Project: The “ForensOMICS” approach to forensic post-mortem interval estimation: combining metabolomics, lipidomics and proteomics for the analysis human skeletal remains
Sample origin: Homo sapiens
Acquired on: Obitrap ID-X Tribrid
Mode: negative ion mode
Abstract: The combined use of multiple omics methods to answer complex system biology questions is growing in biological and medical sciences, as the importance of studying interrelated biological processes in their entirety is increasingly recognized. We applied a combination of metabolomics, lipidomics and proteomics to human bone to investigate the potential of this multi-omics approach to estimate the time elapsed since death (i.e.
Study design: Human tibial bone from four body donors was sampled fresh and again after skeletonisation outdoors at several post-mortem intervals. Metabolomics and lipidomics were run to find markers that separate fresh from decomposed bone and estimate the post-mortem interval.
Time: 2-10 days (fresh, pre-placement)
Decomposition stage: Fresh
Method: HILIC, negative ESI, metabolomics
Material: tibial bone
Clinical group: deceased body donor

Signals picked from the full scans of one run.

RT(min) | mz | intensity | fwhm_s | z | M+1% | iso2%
7.54 | 1001.685 | 5.4e4 | 5 | - | - | -
7.54 | 466.300 | 4.3e4 | 4 | - | - | -
7.54 | 875.659 | 4.1e4 | 13 | - | - | -
7.55 | 777.546 | 1.9e5 | 5 | - | - | -
7.55 | 889.637 | 1.8e5 | 8 | 1 | 75 | -
7.55 | 1003.741 | 1.4e5 | 15 | - | - | -
7.55 | 535.384 | 4.1e4 | 21 | - | - | -
7.56 | 869.597 | 1.4e5 | 5 | 1 | 51 | -
7.56 | 845.533 | 5.6e4 | 5 | - | - | -
7.56 | 440.887 | 5.0e4 | 8 | - | - | -
7.57 | 929.705 | 8.3e4 | 11 | 1 | 57 | -
7.57 | 843.518 | 7.0e4 | 5 | - | - | -
7.57 | 837.502 | 5.5e4 | 4 | - | - | -
7.57 | 1017.758 | 5.2e4 | 8 | - | - | -
7.57 | 895.611 | 5.0e4 | 4 | 1 | 67 | -
7.57 | 1024.726 | 4.8e4 | 8 | - | - | -
7.57 | 439.352 | 4.1e4 | 11 | - | - | -
7.57 | 795.633 | 1.5e5 | 9 | 1 | 62 | -
7.57 | 851.658 | 1.4e5 | 8 | 1 | 45 | -
7.57 | 1153.906 | 7.6e4 | 5 | 1 | 66 | -
7.57 | 970.748 | 4.4e4 | 17 | - | - | -
7.57 | 882.632 | 4.3e4 | 14 | - | - | -
7.57 | 1039.818 | 4.1e4 | 3 | 1 | 91 | -
7.58 | 943.721 | 2.1e5 | 10 | 1 | 73 | -
7.58 | 822.651 | 1.8e5 | 29 | - | - | -
7.58 | 995.768 | 1.6e5 | 16 | 1 | 64 | -
7.58 | 1004.746 | 1.1e5 | 14 | - | - | -
7.58 | 1182.936 | 8.4e4 | 5 | - | - | -
7.58 | 1033.789 | 6.4e4 | 21 | - | - | -
7.58 | 743.521 | 5.9e4 | 6 | - | - | -
7.58 | 463.326 | 5.2e4 | 43 | - | - | -
7.58 | 1139.888 | 5.2e4 | 4 | - | - | -
7.59 | 1067.849 | 1.1e5 | 5 | 1 | 94 | 34
7.59 | 841.575 | 6.5e4 | 7 | - | - | -
7.59 | 368.245 | 6.4e4 | 11 | - | - | -
7.59 | 1116.258 | 6.0e4 | 4 | 1 | 93 | 72
7.59 | 866.535 | 5.5e4 | 6 | - | - | -
7.59 | 649.371 | 5.5e4 | 19 | - | - | -
7.59 | 570.508 | 5.4e4 | 5 | - | - | -
7.59 | 650.495 | 4.5e4 | 3 | - | - | -
7.59 | 824.628 | 4.3e4 | 8 | - | - | -
7.60 | 871.549 | 1.7e5 | 7 | - | - | -
7.60 | 771.551 | 1.5e5 | 5 | 1 | 56 | 41
7.60 | 819.596 | 1.0e5 | 6 | 1 | 53 | -
7.60 | 1091.238 | 6.8e4 | 4 | 1 | 64 | -
7.60 | 933.520 | 6.0e4 | 4 | - | - | -
7.60 | 939.535 | 5.8e4 | 6 | - | - | -
7.60 | 822.610 | 4.6e4 | 7 | - | - | -
7.60 | 839.658 | 4.0e4 | 4 | - | - | -
7.60 | 1037.708 | 3.8e4 | 5 | - | - | -
7.61 | 1181.933 | 1.0e5 | 5 | - | - | -
7.61 | 793.540 | 9.6e4 | 7 | - | - | -
7.61 | 869.534 | 8.0e4 | 5 | - | - | -
7.61 | 769.537 | 6.8e4 | 4 | 1 | 68 | -
7.61 | 1089.239 | 5.4e4 | 4 | 1 | 102 | -
7.61 | 650.367 | 4.8e4 | 13 | - | - | -
7.61 | 863.517 | 4.6e4 | 5 | - | - | -
7.61 | 1179.921 | 4.6e4 | 6 | - | - | -
7.61 | 676.391 | 4.3e4 | 9 | - | - | -
7.62 | 809.572 | 1.5e5 | 7 | 1 | 57 | -
7.62 | 865.532 | 1.2e5 | 6 | - | - | -
7.62 | 369.239 | 1.1e5 | 12 | - | - | -
7.63 | 716.521 | 7.8e4 | 6 | 1 | 68 | -
7.63 | 1034.712 | 6.1e4 | 6 | - | - | -
7.63 | 921.628 | 5.8e4 | 9 | 1 | 53 | -
7.64 | 797.568 | 1.9e5 | 7 | 1 | 66 | 50
7.64 | 965.552 | 6.5e4 | 12 | - | - | -
7.64 | 823.656 | 5.2e4 | 26 | - | - | -
7.64 | 1180.922 | 5.2e4 | 5 | - | - | -
7.64 | 766.537 | 5.0e4 | 4 | - | - | -
7.64 | 865.583 | 4.4e4 | 3 | - | - | -
7.65 | 897.565 | 2.0e5 | 7 | - | - | -
7.65 | 1093.864 | 1.5e5 | 5 | 1 | 69 | 48
7.65 | 927.669 | 1.3e5 | 24 | 1 | 65 | 41
7.65 | 865.673 | 1.2e5 | 6 | 1 | 49 | -
7.65 | 966.560 | 1.0e5 | 6 | 1 | 43 | -
7.65 | 891.548 | 9.7e4 | 8 | 1 | 64 | -
7.65 | 820.559 | 9.7e4 | 6 | - | - | -
7.65 | 874.610 | 7.8e4 | 11 | - | - | -
7.65 | 959.535 | 7.1e4 | 8 | - | - | -
7.65 | 812.595 | 5.0e4 | 4 | - | - | -
7.65 | 946.644 | 4.7e4 | 3 | 1 | 90 | -
7.65 | 1061.710 | 4.4e4 | 4 | - | - | -
7.65 | 1165.906 | 4.1e4 | 6 | 1 | 89 | -
7.66 | 1041.777 | 2.1e5 | 21 | 1 | 79 | 31
7.66 | 757.564 | 6.3e4 | 12 | 1 | 66 | -
7.66 | 900.627 | 5.7e4 | 8 | - | - | -
7.66 | 1034.546 | 4.0e4 | 4 | - | - | -
7.67 | 807.631 | 2.1e5 | 8 | 1 | 64 | -
7.67 | 819.554 | 1.0e5 | 7 | - | - | -
7.67 | 960.542 | 7.9e4 | 6 | - | - | -
7.67 | 861.677 | 7.5e4 | 3 | 1 | 38 | -
7.67 | 899.624 | 6.1e4 | 15 | - | - | -
7.67 | 1077.702 | 4.5e4 | 5 | - | - | -
7.67 | 1028.529 | 3.9e4 | 4 | - | - | -
7.68 | 580.493 | 1.4e5 | 5 | 1 | 45 | -
7.68 | 792.572 | 1.2e5 | 6 | - | - | -
7.68 | 1018.683 | 5.9e4 | 10 | - | - | -
7.68 | 1024.732 | 5.9e4 | 3 | - | - | -
7.68 | 952.706 | 4.8e4 | 3 | - | - | -
7.68 | 903.613 | 4.7e4 | 15 | - | - | -
7.68 | 854.600 | 4.3e4 | 5 | - | - | -
7.68 | 1119.880 | 4.1e4 | 3 | - | - | -
7.69 | 566.513 | 1.8e5 | 5 | 1 | 38 | -
7.69 | 885.667 | 9.9e4 | 14 | - | - | -
7.69 | 1060.729 | 5.2e4 | 13 | - | - | -
7.69 | 862.642 | 3.8e4 | 7 | - | - | -
7.70 | 834.578 | 1.8e5 | 6 | - | - | -
7.70 | 901.638 | 1.2e5 | 9 | - | - | -
7.70 | 837.643 | 9.6e4 | 7 | 1 | 54 | -
7.70 | 621.472 | 3.6e4 | 5 | - | - | -
7.71 | 960.720 | 1.6e5 | 17 | - | - | -
7.71 | 1068.796 | 1.2e5 | 22 | 1 | 54 | -
7.71 | 814.624 | 8.9e4 | 8 | - | - | -
7.71 | 1005.676 | 6.7e4 | 8 | - | - | -
7.71 | 596.489 | 4.6e4 | 6 | - | - | -
7.72 | 970.698 | 1.1e5 | 21 | - | - | -
7.72 | 942.670 | 9.7e4 | 11 | - | - | -
7.72 | 718.483 | 6.6e4 | 5 | - | - | -
7.72 | 640.467 | 5.2e4 | 5 | - | - | -
7.73 | 634.472 | 1.2e5 | 5 | 1 | 46 | -
7.73 | 712.466 | 1.2e5 | 5 | 1 | 55 | -
7.73 | 952.750 | 7.8e4 | 17 | - | - | -
7.73 | 690.532 | 7.4e4 | 6 | - | - | -
7.73 | 700.493 | 7.4e4 | 5 | - | - | -
7.73 | 876.621 | 4.8e4 | 20 | - | - | -
7.73 | 914.638 | 4.6e4 | 4 | - | - | -
7.73 | 1064.729 | 3.8e4 | 8 | - | - | -
7.74 | 1067.793 | 2.1e5 | 21 | - | - | -
7.74 | 869.668 | 2.0e5 | 7 | 1 | 47 | -
7.74 | 626.534 | 1.9e5 | 6 | 1 | 38 | -
7.74 | 648.486 | 1.9e5 | 5 | 1 | 44 | -
7.74 | 595.485 | 1.5e5 | 6 | - | - | -
7.74 | 785.590 | 1.5e5 | 7 | 1 | 56 | -
7.74 | 813.621 | 1.5e5 | 10 | - | - | -
7.74 | 616.428 | 1.2e5 | 6 | 1 | 54 | 93
7.74 | 886.672 | 6.9e4 | 13 | - | - | -
7.74 | 825.603 | 6.3e4 | 7 | - | - | -
7.74 | 734.524 | 4.8e4 | 6 | - | - | -
7.74 | 840.569 | 4.7e4 | 6 | - | - | -
7.74 | 973.658 | 4.3e4 | 10 | - | - | -
7.74 | 690.391 | 3.6e4 | 7 | - | - | -
7.75 | 941.668 | 1.9e5 | 8 | - | - | -
7.75 | 694.491 | 1.4e5 | 6 | 1 | 51 | -
7.75 | 830.685 | 1.4e5 | 6 | 1 | 61 | -
7.75 | 931.644 | 5.1e4 | 13 | - | - | -
7.76 | 823.589 | 1.6e5 | 9 | 1 | 64 | -
7.76 | 661.399 | 4.7e4 | 10 | - | - | -
7.77 | 772.592 | 1.6e5 | 5 | - | - | -
7.77 | 889.674 | 1.6e5 | 5 | 1 | 67 | -
7.77 | 845.598 | 1.4e5 | 5 | 1 | 62 | 41
7.77 | 695.544 | 1.2e5 | 6 | - | - | -
7.77 | 1018.684 | 6.0e4 | 11 | - | - | -
7.77 | 579.548 | 5.1e4 | 5 | - | - | -
7.78 | 1025.782 | 2.1e5 | 17 | - | - | -
7.78 | 633.341 | 5.0e4 | 10 | - | - | -
7.78 | 1069.715 | 3.9e4 | 11 | - | - | -
7.78 | 720.408 | 3.9e4 | 13 | - | - | -
7.79 | 961.733 | 1.8e5 | 10 | - | - | -
7.80 | 849.606 | 1.6e5 | 11 | 1 | 65 | -
7.80 | 906.709 | 5.8e4 | 31 | - | - | -
7.80 | 1035.689 | 5.2e4 | 4 | - | - | -
7.80 | 536.198 | 4.0e4 | 5 | - | - | -
7.81 | 923.581 | 9.8e4 | 5 | 1 | 56 | -
7.81 | 917.563 | 5.8e4 | 6 | - | - | -
7.82 | 1051.798 | 2.1e5 | 22 | - | - | -
7.82 | 915.691 | 1.6e5 | 19 | 1 | 58 | -
7.82 | 742.537 | 1.1e5 | 5 | 1 | 44 | -
7.82 | 520.908 | 5.6e4 | 38 | - | - | -
7.82 | 1079.715 | 5.5e4 | 22 | - | - | -
7.82 | 789.546 | 5.3e4 | 4 | - | - | -
7.82 | 1009.685 | 4.8e4 | 4 | - | - | -
7.82 | 972.661 | 4.5e4 | 3 | - | - | -
7.82 | 482.331 | 4.4e4 | 12 | - | - | -
7.82 | 772.374 | 4.2e4 | 14 | - | - | -
7.82 | 618.351 | 4.1e4 | 14 | - | - | -
7.82 | 824.626 | 3.9e4 | 5 | - | - | -
7.82 | 535.384 | 3.7e4 | 3 | - | - | -
7.83 | 861.606 | 2.2e5 | 6 | 1 | 51 | -
7.83 | 811.592 | 1.8e5 | 5 | 1 | 55 | -
7.83 | 722.501 | 1.3e5 | 6 | 1 | 50 | -
7.83 | 1026.786 | 1.3e5 | 16 | - | - | -
7.83 | 873.673 | 1.2e5 | 10 | 1 | 45 | -
7.83 | 962.738 | 1.1e5 | 19 | - | - | -
7.83 | 767.566 | 1.0e5 | 6 | 1 | 66 | -
7.83 | 769.580 | 8.9e4 | 6 | - | - | -
7.83 | 1119.879 | 6.3e4 | 7 | 1 | 85 | -
7.83 | 790.549 | 4.6e4 | 3 | - | - | -
7.83 | 973.660 | 4.4e4 | 7 | - | - | -
7.84 | 625.514 | 2.0e5 | 6 | 1 | 45 | -
7.84 | 977.759 | 1.4e5 | 24 | 1 | 47 | -
7.84 | 792.572 | 1.2e5 | 6 | - | - | -
7.84 | 949.656 | 6.0e4 | 17 | 1 | 85 | -
7.84 | 892.693 | 4.1e4 | 4 | - | - | -
7.84 | 830.546 | 3.6e4 | 4 | - | - | -
7.85 | 1052.801 | 1.5e5 | 14 | 1 | 41 | -
7.85 | 708.612 | 5.5e4 | 7 | 1 | 48 | -
7.85 | 1077.696 | 5.4e4 | 8 | 1 | 101 | -
7.85 | 777.548 | 5.4e4 | 5 | 1 | 51 | -
7.85 | 850.643 | 4.9e4 | 8 | - | - | -
